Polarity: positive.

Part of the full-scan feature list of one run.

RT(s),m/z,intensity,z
160,987.707,5.6e3,-
160,618.073,5.1e4,-
160,824.262,1.6e4,-
160,617.707,1.4e4,1
160,667.095,1.4e4,2
160,711.646,1.1e4,-
160,666.839,9.9e3,2
160,699.352,8.4e3,2
160,711.359,8.3e3,-
160,549.404,6.2e3,-
160,699.098,5.8e3,2
161,232.927,7.1e3,-
161,272.183,2.2e4,-
161,450.256,1.9e4,-
161,904.628,8.8e3,-
161,543.614,7.1e3,3
161,600.327,7.1e3,-
161,829.998,2.0e4,1
161,450.500,1.8e4,-
161,450.248,1.7e4,2
161,617.361,1.4e4,-
161,147.091,1.3e4,1
161,421.227,1.2e4,-
161,215.125,1.0e4,-
161,421.481,8.6e3,-
161,904.426,6.6e3,-
162,830.396,3.5e4,1
162,830.196,3.0e4,1
162,787.375,2.8e4,2
162,793.185,2.6e4,-
162,830.597,2.6e4,-
162,792.983,1.8e4,-
162,429.169,1.3e4,-
162,904.824,1.2e4,-
162,991.222,1.1e4,2
162,905.031,9.4e3,-
162,629.899,8.6e3,-
162,990.974,8.0e3,2
162,792.782,7.7e3,-
162,770.947,7.4e3,-
162,905.224,7.1e3,-
162,837.983,6.9e3,-
162,796.856,6.8e3,-
162,860.669,6.6e3,-
162,838.184,6.4e3,-
162,783.370,6.1e3,2
162,837.786,6.0e3,-
162,766.567,7.5e4,1
162,948.965,7.4e4,-
162,766.364,7.2e4,-
162,947.961,6.4e4,-
162,766.760,5.5e4,-
162,957.944,3.3e4,1
162,766.964,3.3e4,-
162,766.160,2.8e4,1
162,407.187,2.6e4,-
162,957.694,2.5e4,2
162,793.381,2.3e4,-
162,688.338,2.2e4,-
162,630.106,1.9e4,-
162,830.796,1.8e4,-
162,773.949,1.8e4,-
162,793.586,1.7e4,-
162,688.540,1.7e4,-
162,787.114,1.7e4,2
162,763.365,1.6e4,-
162,774.147,1.6e4,-
162,688.136,1.5e4,-
162,958.446,1.5e4,-
162,630.301,1.4e4,-
162,860.166,1.4e4,1
162,638.805,1.4e4,3
162,774.350,1.4e4,-
162,763.569,1.4e4,-
162,953.954,1.2e4,-
162,915.441,1.2e4,-
162,957.447,1.0e4,-
162,630.496,1.0e4,-
162,967.434,1.0e4,1
162,873.422,1.0e4,-
162,953.699,1.0e4,2
162,859.915,1.0e4,2
162,402.232,1.0e4,1
162,793.782,9.8e3,-
162,763.763,9.1e3,-
162,639.303,8.9e3,-
162,967.187,8.8e3,2
162,873.174,8.6e3,2
162,771.357,7.2e3,-
162,773.754,6.9e3,-
162,762.967,6.6e3,-
162,800.770,5.9e3,-
162,330.202,5.6e3,-
162,948.958,7.0e4,-
162,630.095,1.6e4,-
162,638.971,1.6e4,-
162,915.195,9.4e3,1
162,963.443,8.3e3,-
162,688.735,8.1e3,-
162,774.550,8.0e3,-
162,755.570,7.4e3,-
162,770.763,6.8e3,-
162,771.152,6.5e3,-
162,915.944,6.5e3,-
162,755.161,5.6e3,-
162,763.965,5.5e3,-
162,963.190,5.4e3,2
162,781.735,5.2e3,-
163,763.161,1.0e4,-
163,755.368,9.0e3,-
163,789.777,5.5e3,-
163,755.765,5.4e3,-
163,749.374,8.7e3,2
163,583.704,6.9e3,-
163,749.621,6.7e3,-
164,118.121,6.4e3,-
164,255.945,1.3e4,-
164,491.929,7.4e3,3
164,126.989,5.2e3,-
164,478.487,2.0e4,-
164,478.236,1.9e4,2
164,637.314,8.8e3,-
164,413.878,6.6e3,3
164,491.936,6.2e3,-
164,478.988,5.4e3,-
165,431.629,7.2e3,-
165,273.955,7.0e3,-
165,413.886,5.9e3,3
165,539.282,3.5e4,-
165,431.228,2.9e4,-
165,717.705,1.8e4,3
165,431.429,1.8e4,-
165,227.103,1.8e4,-
165,506.271,1.6e4,2
165,506.521,1.5e4,-
165,548.266,1.2e4,-
165,548.017,9.7e3,2
165,437.449,6.9e4,1
165,432.490,6.7e4,1
165,437.612,2.4e4,1
165,227.106,2.2e4,-
165,432.656,1.9e4,-
165,300.196,1.7e4,-
165,415.461,1.1e4,-
165,438.816,1.0e4,-
165,437.723,9.8e3,-
165,460.311,8.6e3,-
165,432.763,6.1e3,-
166,599.389,3.3e4,1
166,300.202,1.6e4,-
166,788.883,8.4e3,1
166,343.127,8.0e3,-
166,360.236,7.4e3,-
166,288.152,2.9e4,-
166,456.487,7.0e3,-
166,456.230,6.5e3,-
167,354.123,2.6e4,1
167,166.573,2.3e4,-
167,157.569,2.1e4,-
167,292.108,8.5e3,-
167,245.106,8.3e3,-
167,397.228,8.1e3,2
167,492.649,6.9e3,-
167,185.023,6.2e3,-
167,492.853,5.9e3,-
167,332.470,5.5e3,-
167,248.223,2.0e4,-
167,441.788,5.9e3,2
167,451.212,2.5e4,1
167,446.262,1.1e4,1
168,409.198,8.9e3,-
168,118.121,6.9e3,-
168,443.268,8.3e3,-
169,290.945,6.2e3,-
169,257.975,6.0e3,-
169,165.047,7.3e3,-
170,126.991,5.5e3,-
170,481.486,5.7e4,-
170,476.701,2.3e4,-
170,249.117,2.3e4,2
170,481.660,1.7e4,-
171,97.992,5.4e4,-
172,565.603,1.7e4,3
172,538.529,8.5e3,2
172,538.278,7.4e3,2
172,118.122,7.1e3,-
172,490.290,7.4e3,-
172,495.237,2.0e4,-
172,393.203,9.4e3,2
172,218.151,7.6e3,-
172,393.455,7.4e3,-
172,469.751,7.3e3,2
173,165.045,7.0e3,-
173,469.499,5.7e3,2
173,273.955,6.4e3,-
174,502.513,7.0e3,-
174,475.322,5.4e3,-
175,541.262,6.9e4,1
175,520.565,6.5e4,1
175,525.521,3.7e4,-
175,271.131,2.3e4,-
175,520.743,1.7e4,-
175,548.361,8.1e3,-
175,255.945,1.4e4,-
175,595.060,5.3e3,-
175,126.994,5.3e3,-
176,304.211,6.4e3,-
176,290.945,6.0e3,-
176,506.510,5.6e3,2
176,506.758,5.5e3,-
177,539.265,1.3e4,1
177,272.933,9.4e3,-
177,534.315,8.2e3,-
177,118.121,7.1e3,-
177,218.151,6.8e3,-
177,218.974,6.1e3,-
178,547.331,7.2e4,1
178,564.600,4.2e4,1
178,585.285,4.2e4,1
178,293.141,2.0e4,-
178,569.557,2.0e4,-
178,564.786,8.8e3,-
178,296.154,7.7e3,-
178,236.999,6.4e3,-
178,293.646,5.7e3,-
179,276.126,1.3e4,-
179,612.330,1.4e4,1
179,459.229,5.8e3,-
179,325.643,5.8e3,-
181,279.093,7.1e4,-
181,298.041,6.7e4,-
181,241.978,3.6e4,-
181,88.951,3.1e4,-
181,316.052,2.3e4,-
181,198.939,2.0e4,-
181,188.917,1.6e4,-
181,194.153,1.4e4,-
181,259.988,9.1e3,-
181,77.038,7.8e3,-
181,100.110,7.3e3,-
181,273.951,7.1e3,-
181,255.942,1.7e4,-
181,239.966,1.0e4,-
181,583.287,6.0e3,-
181,863.448,5.4e3,-
182,591.357,3.0e4,1
182,307.172,1.4e4,2
182,296.181,1.1e4,2
182,613.589,6.3e3,-
182,629.315,2.1e4,1
182,315.156,2.1e4,2
182,318.165,1.0e4,-
183,608.638,1.1e4,-
183,316.189,7.5e3,-
184,539.788,5.9e3,2
184,258.215,5.7e4,2
184,540.041,6.3e3,2
184,515.420,2.6e4,1
185,556.990,1.2e4,3
185,329.187,2.1e4,2
185,318.196,2.1e4,2
185,635.384,1.3e4,1
185,673.336,1.0e4,-
185,340.178,9.2e3,2
186,337.168,1.4e4,-
186,326.712,1.4e4,-
186,505.592,5.2e3,3
186,236.999,6.2e3,-
187,243.206,2.0e4,-
187,470.759,2.0e4,2
187,134.117,5.8e3,-
187,506.266,5.7e3,2
187,126.991,5.5e3,-
188,935.989,6.0e3,-
188,936.269,7.1e3,-
188,936.132,6.9e3,-
188,962.859,6.8e3,-
188,962.718,8.8e3,-
188,215.092,5.7e3,-
188,273.955,5.3e3,-
189,701.390,4.3e4,1
189,348.722,1.9e4,2
189,340.207,1.6e4,-
189,273.166,1.6e4,1
189,351.199,1.5e4,2
189,359.181,1.1e4,-
189,713.417,7.3e3,-
189,362.189,6.4e3,-
189,357.233,6.3e3,2
189,963.002,6.2e3,-
189,713.686,5.5e3,-
189,359.714,5.3e3,2
189,559.340,8.4e3,-
189,962.432,6.8e3,1
189,260.185,4.6e4,1
189,217.107,8.5e3,-
190,239.088,4.3e4,-
190,229.139,1.9e4,-
190,217.104,8.6e3,-
190,460.254,8.1e3,-
190,439.701,5.4e3,2
190,358.711,1.0e4,-
190,277.066,8.5e3,-
190,126.990,5.8e3,-
190,840.440,5.7e3,-
190,182.189,2.8e4,1
190,204.105,8.5e3,-
190,273.951,5.9e3,-
191,255.942,1.4e4,-
191,740.462,3.8e4,1
191,745.414,2.0e4,1
191,370.735,1.7e4,2
191,373.214,1.0e4,2
191,362.226,9.5e3,2
191,379.246,9.4e3,2
191,381.194,8.1e3,-
191,381.725,7.4e3,-
191,628.525,5.8e3,-
191,126.994,5.3e3,-
192,290.944,5.7e3,-
192,188.069,5.2e3,-
193,430.242,4.3e4,1
193,112.977,1.8e4,-
193,273.955,5.6e3,-
194,784.488,2.1e4,1
194,401.262,1.2e4,2
194,789.443,1.1e4,1
194,403.208,6.4e3,-
194,384.235,5.8e3,2
194,392.748,1.4e4,2
194,395.227,6.8e3,-
194,236.999,6.1e3,-
195,255.945,1.4e4,-
195,218.151,6.4e3,-
196,259.199,2.5e4,1
196,203.063,1.4e4,1
196,828.515,1.4e4,-
196,255.942,1.3e4,-
196,414.761,1.2e4,2
196,425.751,9.2e3,2
196,126.991,5.4e3,-
197,423.277,1.3e4,2
197,833.472,6.4e3,-
197,553.781,7.1e3,-
197,553.530,5.3e3,2
198,299.110,2.5e4,1
198,406.651,3.5e4,2
198,425.627,9.6e3,2
198,774.346,8.2e3,1
198,643.258,6.1e3,-
199,445.287,1.7e4,-
199,447.767,1.1e4,-
199,285.131,9.9e3,-
199,872.540,9.4e3,1
199,436.774,9.3e3,2
199,877.491,5.2e3,-
199,714.650,5.7e3,-
200,769.155,2.5e4,-
200,846.067,1.7e4,-
200,846.171,1.5e4,-
200,756.027,5.4e3,-
200,705.142,2.3e4,-
200,705.313,1.8e4,-
200,185.114,1.7e4,-
200,766.782,1.1e4,-
200,939.853,9.4e3,-
200,126.989,5.4e3,-
200,705.229,2.4e4,-
200,845.966,1.8e4,-
200,846.277,1.0e4,-
200,766.938,7.9e3,-
200,830.677,7.0e3,-
200,906.100,5.2e3,-
201,651.061,9.3e3,-
201,857.473,5.5e3,-
201,240.150,2.6e4,-
201,705.480,1.1e4,-
201,469.774,1.0e4,2
201,218.151,6.3e3,-
201,215.093,5.5e3,-
201,467.300,2.1e4,2
201,458.789,7.9e3,2
201,940.184,7.2e3,-
201,916.571,6.4e3,1
202,940.074,9.6e3,-
202,594.551,6.1e3,-
202,290.945,5.2e3,-
202,942.390,5.5e3,-
203,998.693,8.8e3,-
203,489.315,2.3e4,2
203,491.790,1.2e4,2
203,480.801,7.9e3,2
203,656.158,1.3e4,-
203,655.758,9.2e3,-
203,726.921,7.6e3,-
203,726.667,6.3e3,-
204,655.960,1.4e4,-
204,819.686,1.2e4,2
204,819.440,7.8e3,2
204,991.506,7.2e3,-
